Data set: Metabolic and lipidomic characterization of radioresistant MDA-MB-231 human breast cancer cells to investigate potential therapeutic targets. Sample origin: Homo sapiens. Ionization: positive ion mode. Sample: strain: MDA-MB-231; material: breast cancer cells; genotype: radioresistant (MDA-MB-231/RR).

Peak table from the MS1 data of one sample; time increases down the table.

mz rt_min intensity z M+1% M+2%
832.6 0.34 3.2e4 - - -
593.3 0.34 2.8e4 - - -
1035.6 0.34 2.8e4 - - -
688.1 0.34 2.0e4 - - -
796.4 0.35 3.7e4 - - -
586.0 0.35 3.0e4 - - -
625.1 0.35 2.5e4 - - -
734.1 0.35 2.5e4 - - -
707.5 0.35 2.0e4 - - -
686.1 0.35 3.5e4 1 70 -
685.1 0.35 3.3e4 - - -
1008.9 0.35 3.2e4 - - -
774.7 0.35 3.0e4 - - -
780.5 0.35 2.7e4 - - -
794.4 0.35 2.4e4 - - -
598.8 0.35 2.2e4 - - -
624.3 0.35 2.1e4 - - -
982.9 0.35 2.1e4 - - -
1014.2 0.35 4.1e4 1 58 -
775.3 0.35 3.5e4 - - -
792.5 0.35 2.5e4 - - -
564.2 0.35 2.4e4 - - -
705.4 0.35 2.4e4 - - -
904.3 0.35 2.4e4 - - -
792.4 0.35 2.0e4 - - -
607.5 0.35 2.0e4 - - -
775.8 0.35 2.5e4 - - -
836.1 0.35 2.2e4 - - -
623.0 0.35 2.2e4 - - -
828.5 0.35 2.0e4 - - -
508.6 0.36 2.5e4 - - -
626.8 0.36 2.3e4 - - -
641.4 0.36 2.2e4 - - -
1168.3 0.36 2.1e4 - - -
596.3 0.36 2.0e4 - - -
813.4 0.36 2.0e4 - - -
783.8 0.36 2.5e4 - - -
777.0 0.36 2.4e4 - - -
593.7 0.36 2.3e4 - - -
579.9 0.36 2.1e4 - - -
816.8 0.36 4.0e4 - - -
814.8 0.36 3.6e4 - - -
593.1 0.36 3.2e4 - - -
1036.3 0.36 3.1e4 - - -
746.4 0.36 3.1e4 - - -
797.2 0.36 2.7e4 - - -
627.4 0.36 2.3e4 - - -
600.3 0.36 2.1e4 - - -
986.4 0.36 3.1e4 - - -
508.6 0.36 2.6e4 - - -
1042.1 0.36 2.3e4 - - -
641.9 0.36 2.3e4 - - -
591.2 0.36 2.2e4 - - -
894.7 0.36 2.2e4 - - -
768.2 0.37 3.2e4 - - -
766.3 0.37 2.6e4 - - -
625.9 0.37 2.4e4 - - -
718.5 0.37 2.1e4 - - -
563.1 0.37 4.1e4 - - -
594.2 0.37 3.2e4 - - -
611.9 0.37 3.1e4 - - -
766.2 0.37 2.6e4 - - -
799.7 0.37 2.6e4 - - -
1033.2 0.37 2.2e4 - - -
532.5 0.37 1.9e4 - - -
746.6 0.37 3.2e4 1 70 -
607.3 0.37 2.4e4 - - -
613.8 0.37 2.4e4 - - -
831.7 0.37 2.5e4 - - -
806.3 0.37 2.4e4 1 64 -
531.8 0.37 2.4e4 - - -
595.6 0.37 2.4e4 - - -
1014.8 0.37 2.3e4 1 94 -
1043.3 0.37 2.1e4 - - -
1040.8 0.37 2.1e4 - - -
668.0 0.37 2.0e4 - - -
628.9 0.37 2.0e4 - - -
611.0 0.37 4.0e4 - - -
768.4 0.37 3.6e4 - - -
985.4 0.37 3.4e4 - - -
1040.3 0.37 2.2e4 - - -
850.5 0.37 2.0e4 - - -
677.2 0.37 2.0e4 - - -
580.4 0.37 2.0e4 - - -
762.1 0.38 4.1e4 - - -
611.0 0.38 4.0e4 - - -
785.4 0.38 3.9e4 - - -
759.4 0.38 3.9e4 - - -
895.4 0.38 3.3e4 - - -
834.6 0.38 3.0e4 - - -
776.3 0.38 2.2e4 - - -
812.7 0.38 2.2e4 - - -
767.7 0.38 2.2e4 - - -
575.4 0.38 2.1e4 - - -
1034.8 0.38 3.5e4 1 72 -
721.5 0.38 2.9e4 - - -
684.0 0.38 2.8e4 - - -
1130.3 0.38 2.5e4 - - -
747.3 0.38 2.4e4 - - -
718.2 0.38 2.3e4 - - -
1039.4 0.38 2.2e4 - - -
734.5 0.38 3.8e4 1 47 -
584.6 0.38 3.5e4 - - -
758.1 0.38 3.1e4 - - -
777.0 0.38 2.2e4 - - -
624.1 0.38 2.2e4 - - -
842.6 0.38 2.1e4 - - -
676.1 0.38 2.0e4 - - -
1025.7 0.38 2.0e4 - - -
1085.3 0.38 2.0e4 - - -
834.1 0.38 2.1e4 - - -
811.8 0.38 2.0e4 - - -
818.3 0.39 4.0e4 - - -
816.8 0.39 3.8e4 - - -
532.2 0.39 3.8e4 - - -
784.2 0.39 3.5e4 - - -
797.6 0.39 3.3e4 - - -
641.0 0.39 2.7e4 - - -
616.8 0.39 2.2e4 - - -
613.0 0.39 2.1e4 - - -
576.7 0.39 3.4e4 - - -
1035.2 0.39 2.7e4 - - -
835.3 0.39 2.3e4 - - -
782.9 0.39 2.3e4 - - -
986.8 0.39 2.2e4 - - -
984.6 0.39 2.1e4 - - -
598.7 0.39 2.1e4 - - -
576.2 0.39 2.9e4 - - -
826.0 0.39 2.1e4 - - -
537.2 0.39 1.9e4 - - -
783.5 0.39 1.9e4 - - -
1036.0 0.39 3.2e4 - - -
769.4 0.39 2.7e4 - - -
810.6 0.39 2.7e4 - - -
688.7 0.39 2.6e4 - - -
1028.4 0.39 2.0e4 - - -
843.8 0.39 2.0e4 - - -
775.4 0.39 3.0e4 - - -
704.5 0.39 2.7e4 - - -
834.9 0.39 2.2e4 - - -
784.8 0.40 4.2e4 - - -
627.2 0.40 3.3e4 - - -
520.8 0.40 2.1e4 - - -
773.4 0.40 2.0e4 - - -
407.2 0.40 1.9e4 - - -
508.7 0.40 3.7e4 - - -
746.5 0.40 3.4e4 - - -
774.4 0.40 3.0e4 - - -
770.5 0.40 2.5e4 - - -
596.4 0.40 2.4e4 - - -
830.6 0.40 2.3e4 - - -
987.2 0.40 2.0e4 - - -
615.0 0.40 3.3e4 - - -
592.6 0.40 3.2e4 - - -
748.5 0.40 2.4e4 - - -
816.5 0.40 3.5e4 - - -
1014.6 0.40 3.4e4 - - -
1072.0 0.40 2.1e4 1 89 -
578.1 0.40 3.6e4 - - -
747.0 0.40 2.0e4 - - -
608.9 0.41 4.1e4 - - -
706.5 0.41 2.9e4 - - -
688.1 0.41 2.3e4 - - -
504.6 0.41 2.1e4 - - -
632.8 0.41 2.0e4 - - -
532.5 0.41 2.0e4 - - -
821.2 0.41 3.3e4 - - -
772.5 0.41 2.4e4 - - -
823.9 0.41 2.3e4 - - -
1037.7 0.41 2.2e4 - - -
584.3 0.41 2.2e4 - - -
898.0 0.41 2.1e4 - - -
598.8 0.41 2.0e4 - - -
1034.1 0.41 2.0e4 - - -
578.9 0.41 3.3e4 - - -
608.0 0.41 2.7e4 - - -
668.3 0.41 2.5e4 - - -
1033.9 0.41 2.3e4 - - -
1038.2 0.41 2.1e4 - - -
1169.6 0.41 2.1e4 - - -
813.5 0.41 2.0e4 - - -
584.7 0.41 3.6e4 - - -
821.4 0.41 2.7e4 - - -
706.7 0.41 2.3e4 - - -
735.5 0.41 2.2e4 - - -
843.0 0.41 2.2e4 - - -
757.8 0.41 2.2e4 - - -
719.8 0.41 2.0e4 - - -
746.4 0.41 4.0e4 - - -
814.4 0.41 2.8e4 - - -
794.6 0.41 2.4e4 - - -
608.1 0.41 2.3e4 - - -
480.7 0.41 2.3e4 - - -
1056.1 0.41 2.2e4 - - -
640.2 0.41 2.1e4 - - -
894.2 0.41 2.1e4 - - -
628.8 0.41 2.0e4 - - -
799.6 0.42 2.8e4 - - -
719.4 0.42 2.4e4 - - -
577.6 0.42 2.3e4 - - -
